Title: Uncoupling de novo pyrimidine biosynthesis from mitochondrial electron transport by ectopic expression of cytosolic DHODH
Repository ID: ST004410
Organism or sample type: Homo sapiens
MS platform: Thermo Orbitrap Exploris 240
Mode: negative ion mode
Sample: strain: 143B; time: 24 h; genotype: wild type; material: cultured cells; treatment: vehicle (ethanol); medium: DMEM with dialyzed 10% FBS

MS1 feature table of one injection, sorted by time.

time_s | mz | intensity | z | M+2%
846 | 631.774 | 3.8e5 | - | -
846 | 611.777 | 3.7e5 | - | -
846 | 684.756 | 2.5e5 | - | -
847 | 664.759 | 8.2e5 | - | -
847 | 578.791 | 3.2e5 | - | -
847 | 817.720 | 3.0e5 | - | -
847 | 642.777 | 2.8e5 | - | -
848 | 140.978 | 1.7e6 | - | -
848 | 479.831 | 1.4e6 | - | -
848 | 585.796 | 8.6e5 | - | -
848 | 711.756 | 6.9e5 | - | -
848 | 658.774 | 5.3e5 | - | -
848 | 764.738 | 3.9e5 | - | -
848 | 627.786 | 2.4e5 | - | -
849 | 797.724 | 5.0e5 | - | -
849 | 700.760 | 4.5e5 | - | -
849 | 806.724 | 4.1e5 | - | -
850 | 80.012 | 1.9e6 | - | -
850 | 771.403 | 6.1e5 | - | -
850 | 749.413 | 4.4e5 | - | -
850 | 665.439 | 3.8e5 | - | -
850 | 736.082 | 3.4e5 | - | -
851 | 678.771 | 3.2e5 | - | -
852 | 404.869 | 2.1e5 | - | -
853 | 236.931 | 1.2e6 | - | -
853 | 61.000 | 5.6e5 | - | -
854 | 838.390 | 4.1e5 | - | -
854 | 60.981 | 2.4e5 | - | -
855 | 68.089 | 4.7e5 | - | -
856 | 258.913 | 1.7e6 | - | -
856 | 364.877 | 8.9e5 | - | -
856 | 182.923 | 4.3e5 | - | -
856 | 248.895 | 3.5e5 | - | -
856 | 286.890 | 1.0e6 | - | -
856 | 782.075 | 4.9e5 | - | -
857 | 711.756 | 5.9e5 | - | -
858 | 585.796 | 1.3e6 | - | -
858 | 60.759 | 7.4e5 | - | -
858 | 74.962 | 6.1e5 | - | -
858 | 658.774 | 5.7e5 | - | -
858 | 312.909 | 5.6e5 | - | -
859 | 180.926 | 1.2e6 | - | -
859 | 226.862 | 1.2e6 | - | -
859 | 145.984 | 1.1e6 | - | -
859 | 430.848 | 9.5e5 | - | -
859 | 536.813 | 7.2e5 | - | -
859 | 228.939 | 6.4e5 | - | -
859 | 100.217 | 5.2e5 | - | -
859 | 83.724 | 4.0e5 | - | -
859 | 82.975 | 3.9e5 | - | -
859 | 204.971 | 3.9e5 | - | -
859 | 60.998 | 2.9e5 | - | -
860 | 392.854 | 8.8e5 | - | -
860 | 207.953 | 8.5e5 | - | -
860 | 342.895 | 7.7e5 | - | -
860 | 91.637 | 7.5e5 | - | -
860 | 642.777 | 6.4e5 | - | -
861 | 246.898 | 9.0e5 | - | -
861 | 470.841 | 8.9e5 | - | -
861 | 73.030 | 4.2e5 | - | -
861 | 532.814 | 3.6e5 | - | -
862 | 334.882 | 1.1e6 | - | -
862 | 83.724 | 5.0e5 | - | -
863 | 340.881 | 1.2e6 | - | -
863 | 76.198 | 9.0e5 | - | -
863 | 188.937 | 7.9e5 | - | -
863 | 725.441 | 5.6e5 | - | -
864 | 508.836 | 1.6e6 | - | -
864 | 792.741 | 1.6e6 | - | -
864 | 499.827 | 9.6e5 | - | -
864 | 320.885 | 6.1e5 | - | -
864 | 898.204 | 5.4e5 | - | -
864 | 376.906 | 4.4e5 | - | -
865 | 387.878 | 1.8e6 | - | -
865 | 878.208 | 1.6e6 | - | -
865 | 228.924 | 1.3e6 | - | -
865 | 691.760 | 1.1e6 | - | -
865 | 334.906 | 9.7e5 | - | -
865 | 85.750 | 6.6e5 | - | -
865 | 298.906 | 6.3e5 | - | -
866 | 446.845 | 1.5e6 | - | -
866 | 780.762 | 1.5e6 | - | -
866 | 400.847 | 1.4e6 | - | -
866 | 803.403 | 1.3e6 | - | -
866 | 70.311 | 1.3e6 | - | -
866 | 352.861 | 9.1e5 | - | -
866 | 100.218 | 8.3e5 | - | -
866 | 614.300 | 8.0e5 | - | -
866 | 521.822 | 7.5e5 | - | -
866 | 458.826 | 7.4e5 | - | -
866 | 83.724 | 6.2e5 | - | -
867 | 226.863 | 1.6e6 | - | -
867 | 788.087 | 1.3e6 | - | -
867 | 717.445 | 1.0e6 | - | -
867 | 697.280 | 6.7e5 | - | -
868 | 746.756 | 2.0e6 | - | -
868 | 895.367 | 1.9e6 | - | -
868 | 454.351 | 1.7e6 | - | -
868 | 527.330 | 1.3e6 | 2 | -
868 | 747.089 | 1.1e6 | - | -
868 | 644.298 | 8.7e5 | - | -
868 | 778.749 | 7.8e5 | - | -
868 | 190.944 | 6.6e5 | - | -
868 | 747.787 | 5.9e5 | - | -
868 | 356.903 | 4.8e5 | - | -
869 | 825.393 | 1.9e6 | - | -
869 | 100.002 | 1.9e6 | - | -
869 | 454.851 | 1.7e6 | - | -
869 | 769.770 | 1.6e6 | - | -
869 | 479.831 | 1.6e6 | - | -
869 | 752.767 | 1.4e6 | - | -
869 | 823.410 | 1.4e6 | - | -
869 | 548.828 | 1.1e6 | - | -
869 | 682.123 | 6.8e5 | - | -
869 | 323.905 | 4.5e5 | - | -
869 | 75.938 | 4.0e5 | - | -
869 | 860.381 | 1.9e6 | 3 | -
869 | 269.928 | 1.9e6 | - | -
869 | 790.072 | 1.8e6 | - | -
869 | 91.637 | 1.8e6 | - | -
869 | 716.788 | 1.6e6 | - | -
869 | 760.094 | 1.6e6 | - | -
869 | 62.202 | 1.6e6 | - | -
869 | 400.884 | 1.4e6 | - | -
869 | 638.778 | 1.3e6 | - | -
869 | 334.909 | 1.2e6 | - | -
869 | 795.416 | 1.2e6 | - | -
869 | 621.814 | 1.0e6 | - | -
869 | 811.761 | 1.0e6 | - | -
869 | 100.217 | 8.9e5 | - | -
869 | 86.974 | 8.6e5 | - | -
869 | 689.452 | 8.5e5 | - | -
869 | 586.817 | 7.6e5 | - | -
869 | 367.896 | 7.3e5 | - | -
869 | 668.785 | 7.0e5 | - | -
869 | 507.333 | 6.1e5 | - | -
869 | 179.987 | 5.9e5 | - | -
869 | 102.990 | 5.3e5 | - | -
869 | 124.972 | 5.1e5 | - | -
869 | 310.935 | 4.6e5 | - | -
870 | 774.749 | 2.0e6 | - | -
870 | 79.863 | 2.0e6 | - | -
870 | 838.391 | 1.9e6 | - | -
870 | 816.082 | 1.9e6 | - | -
870 | 73.976 | 1.8e6 | - | -
870 | 732.426 | 1.7e6 | 3 | -
870 | 845.391 | 1.7e6 | 3 | -
870 | 70.311 | 1.6e6 | - | -
870 | 674.797 | 1.4e6 | - | -
870 | 719.428 | 1.4e6 | - | -
870 | 373.867 | 1.3e6 | - | -
870 | 761.253 | 1.1e6 | - | -
870 | 64.424 | 1.1e6 | - | -
870 | 758.778 | 1.1e6 | - | -
870 | 605.792 | 1.0e6 | - | -
870 | 808.755 | 1.0e6 | - | -
870 | 708.271 | 1.0e6 | - | -
870 | 874.046 | 9.0e5 | - | -
870 | 658.774 | 8.6e5 | - | -
870 | 749.413 | 8.6e5 | - | -
870 | 759.255 | 7.4e5 | - | -
870 | 814.235 | 7.0e5 | - | -
870 | 780.744 | 6.5e5 | - | -
870 | 473.846 | 4.8e5 | - | -
870 | 824.744 | 4.8e5 | - | -
871 | 417.894 | 2.0e6 | - | -
871 | 782.076 | 1.6e6 | - | -
871 | 426.849 | 1.5e6 | - | -
871 | 830.738 | 1.2e6 | - | -
871 | 822.752 | 1.0e6 | - | -
871 | 547.326 | 9.7e5 | - | -
871 | 626.127 | 9.1e5 | - | -
871 | 185.971 | 7.1e5 | - | -
871 | 123.971 | 6.8e5 | - | -
871 | 738.446 | 6.1e5 | - | -
871 | 87.972 | 5.9e5 | - | -
871 | 817.730 | 5.8e5 | - | -
871 | 775.082 | 5.5e5 | - | -
871 | 674.781 | 5.3e5 | - | -
871 | 546.835 | 5.1e5 | - | -
871 | 93.859 | 4.4e5 | - | -
872 | 295.405 | 2.1e6 | - | -
872 | 704.106 | 2.0e6 | - | -
872 | 855.725 | 2.0e6 | - | -
872 | 648.118 | 2.0e6 | - | -
872 | 655.289 | 1.9e6 | 2 | -
872 | 60.759 | 1.6e6 | - | -
872 | 873.712 | 1.5e6 | - | -
872 | 76.198 | 1.4e6 | - | -
872 | 711.433 | 1.3e6 | - | -
872 | 270.929 | 1.2e6 | - | -
872 | 245.958 | 1.2e6 | - | -
872 | 189.943 | 1.1e6 | - | -
872 | 744.742 | 1.0e6 | - | -
872 | 648.452 | 1.0e6 | - | -
872 | 602.307 | 9.6e5 | - | -
872 | 315.402 | 9.5e5 | - | -
872 | 139.994 | 7.5e5 | - | -
872 | 895.702 | 7.1e5 | - | -
872 | 665.439 | 6.8e5 | - | -
